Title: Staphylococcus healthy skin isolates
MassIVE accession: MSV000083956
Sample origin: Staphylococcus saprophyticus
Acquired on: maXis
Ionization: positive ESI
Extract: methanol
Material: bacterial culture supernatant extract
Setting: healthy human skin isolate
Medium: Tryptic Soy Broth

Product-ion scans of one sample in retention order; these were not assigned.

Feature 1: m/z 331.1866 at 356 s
82.0278[102]
173.1299[63]
197.1278[60]
271.1583[101]
271.2050[128]
271.2403[132]
279.0359[68]
295.1060[44]
307.0315[93]
313.2469[84]
327.0840[63]
327.1947[62]
331.1828[999]

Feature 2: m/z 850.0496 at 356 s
164.9621[95]
165.9365[100]
235.9804[122]
236.9533[177]
245.9155[91]
252.2174[128]
269.9501[118]
275.9315[126]
320.9320[126]
341.1624[97]
341.9319[97]
471.9786[114]
560.9121[99]
563.9788[93]
583.9758[181]
625.1546[95]
655.9631[152]
675.9838[136]
695.9905[128]
702.1013[118]
808.0034[999]
809.0035[209]

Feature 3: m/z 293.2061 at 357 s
275.2096[87]
277.2252[162]
293.2028[999]

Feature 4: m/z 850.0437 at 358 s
107.9698[68]
177.0521[77]
245.9493[93]
254.9712[70]
287.1652[65]
293.1388[61]
299.9203[88]
319.9329[102]
320.9119[61]
339.9359[102]
341.0050[75]
367.9295[65]
451.9332[74]
635.9697[146]
655.9977[75]
676.0090[68]
695.9486[114]
708.5110[77]
807.8942[184]
807.9987[999]
808.9974[110]
809.9996[113]

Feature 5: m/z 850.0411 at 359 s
183.9496[229]
245.9423[128]
257.9581[112]
258.9302[145]
262.9618[112]
276.2126[156]
319.9069[140]
347.9224[112]
348.9868[184]
413.1410[151]
431.9565[176]
440.0070[100]
543.9589[260]
580.1404[156]
645.5822[98]
677.9246[131]
677.9801[98]
766.2150[142]
807.8583[112]
808.0043[999]
808.9993[310]
810.0121[195]

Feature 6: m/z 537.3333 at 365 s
120.0818[999]
177.0518[840]
191.0758[391]
200.9560[608]
229.1588[753]
259.0480[203]
277.1626[579]
283.0320[811]
288.1461[652]
319.1548[912]
321.2053[869]
328.0096[825]
329.2022[405]
434.1595[492]
473.2723[521]
474.8456[478]
480.2234[825]
501.2013[333]
504.3162[449]
535.2870[666]

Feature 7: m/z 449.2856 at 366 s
140.1371[98]
142.9416[60]
157.9736[85]
235.9664[62]
237.0139[88]
348.1787[85]
384.2787[83]
444.2240[103]
447.1556[47]
449.2844[999]

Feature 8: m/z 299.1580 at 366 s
86.0988[888]
239.2279[481]
242.2775[870]
251.2125[814]
257.2458[888]
263.0597[740]
275.2335[703]
296.0867[592]
297.2241[999]

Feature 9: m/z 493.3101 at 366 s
219.0602[66]
219.0878[115]
237.1038[109]
255.1004[51]
258.8637[151]
263.1115[121]
266.0807[121]
278.0790[112]
293.2177[139]
299.1679[229]
308.1683[72]
317.8304[91]
491.2175[81]
493.3130[999]

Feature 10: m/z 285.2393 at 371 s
97.1032[136]
109.1031[125]
111.1206[109]
125.1244[136]
129.0846[146]
138.1334[96]
139.1426[144]
149.1300[144]
155.1111[75]
165.1255[107]
169.1214[88]
193.1602[79]
227.1419[130]
229.1842[113]
240.2397[100]
249.2231[165]
249.8153[36]
261.8941[71]
267.2215[67]
285.2376[999]

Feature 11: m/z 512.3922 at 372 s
102.0924[534]
123.1145[381]
229.1672[435]
244.8603[290]
247.8965[625]
254.8990[191]
255.2231[519]
255.2396[526]
266.1435[290]
273.2645[526]
277.2133[259]
278.0830[153]
292.7986[221]
312.2405[297]
312.2893[999]
313.3042[313]
338.2955[336]
339.3251[343]
394.3546[236]
395.2621[290]
448.8985[320]
510.2585[221]

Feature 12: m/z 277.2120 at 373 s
91.0580[119]
143.1130[97]
201.8914[28]
230.9017[35]
231.9524[76]
277.2111[999]

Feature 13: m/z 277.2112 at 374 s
105.8189[80]
149.1406[89]
277.2093[999]

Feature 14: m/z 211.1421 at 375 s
183.1491[77]
211.1422[999]

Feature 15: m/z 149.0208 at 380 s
100.8443[113]
149.0202[999]

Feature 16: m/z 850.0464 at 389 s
175.9901[125]
230.9240[95]
246.9886[163]
247.9358[125]
292.9271[137]
326.9615[107]
339.9341[97]
345.0233[92]
412.9147[104]
412.9503[128]
413.9832[133]
416.2548[137]
421.9481[92]
543.9578[125]
584.9893[130]
656.9357[102]
656.9726[109]
675.9771[192]
807.7153[175]
807.9969[999]
809.0168[388]
850.0568[800]

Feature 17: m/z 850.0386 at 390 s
221.0656[63]
269.9484[67]
319.9308[169]
348.9781[69]
357.9558[78]
359.9429[78]
362.9252[52]
431.9339[98]
441.9924[69]
451.9676[66]
471.9594[61]
477.0038[62]
613.2934[89]
624.0106[61]
635.9540[78]
655.9008[66]
703.0185[52]
808.0035[999]
808.9672[73]
809.0124[78]
810.0029[63]
812.9882[58]

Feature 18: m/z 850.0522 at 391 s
226.9234[169]
242.1541[157]
247.9026[182]
272.9227[182]
285.0464[150]
299.9324[132]
319.9212[291]
359.9394[179]
374.2165[157]
391.9366[166]
402.8746[166]
543.9794[153]
563.9604[132]
603.0334[147]
656.0025[179]
675.9173[200]
675.9755[348]
723.4180[166]
807.9070[132]
807.9822[999]
809.0203[313]
850.0531[191]

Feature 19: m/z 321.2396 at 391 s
247.1673[522]
281.1267[579]
303.2517[999]
319.2857[375]

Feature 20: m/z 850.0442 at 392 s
170.9841[90]
175.9760[96]
212.9137[89]
226.9994[73]
235.0085[101]
250.8423[81]
258.9611[103]
286.8356[80]
308.7700[99]
317.9324[71]
330.9080[78]
370.7235[106]
523.9554[106]
556.1031[89]
563.9661[156]
675.9827[156]
755.8744[105]
793.6735[85]
808.0024[999]
809.0097[165]
811.0038[81]
850.0368[376]

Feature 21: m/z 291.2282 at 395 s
135.1165[88]
220.1722[36]
233.1270[92]
272.0079[125]
291.2251[999]

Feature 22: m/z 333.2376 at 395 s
236.9988[189]
240.2490[157]
331.2146[103]
331.3348[112]
333.2386[999]

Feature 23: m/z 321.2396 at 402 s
308.7545[457]
319.1223[345]
319.2285[999]
319.2668[765]

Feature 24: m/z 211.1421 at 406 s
127.0291[101]
211.1444[999]

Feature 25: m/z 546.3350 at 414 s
227.8882[83]
241.0552[48]
262.9987[89]
263.0421[526]
319.0442[70]
319.1115[518]
320.1149[100]
338.0552[66]
375.1094[142]
375.1693[686]
376.1683[319]
377.1490[37]
385.0511[65]
416.1772[58]
431.2424[455]
432.2458[226]
433.2502[45]
440.7304[75]
487.2105[129]
487.3010[999]
487.4049[57]
488.2965[350]

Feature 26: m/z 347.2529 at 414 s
346.0517[48]
347.2553[999]

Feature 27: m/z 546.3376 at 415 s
119.0803[70]
263.0445[151]
269.8336[52]
297.0531[55]
309.2318[54]
319.0070[40]
319.1063[254]
320.1168[82]
375.1127[51]
375.1735[357]
376.1177[63]
376.1693[126]
425.2772[75]
431.2394[200]
432.2250[39]
463.3043[37]
487.2328[84]
487.2939[999]
488.2956[167]
489.2958[62]
505.2980[55]
519.0352[58]

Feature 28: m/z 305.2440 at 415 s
89.0342[228]
165.1404[177]
173.1304[80]
183.2054[181]
287.1419[194]
303.1134[198]
305.2396[999]

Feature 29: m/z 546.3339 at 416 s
96.9176[129]
138.9055[113]
148.9386[165]
263.0415[754]
279.1227[175]
289.1078[92]
319.1097[153]
320.9352[86]
335.2955[156]
375.1000[101]
375.1279[156]
375.1683[803]
376.1673[536]
376.2663[178]
431.2388[408]
455.9699[107]
487.2024[120]
487.2890[999]
488.2750[181]
488.3078[92]
489.4448[86]
528.3348[104]

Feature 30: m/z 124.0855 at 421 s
83.0704[203]
124.0854[999]
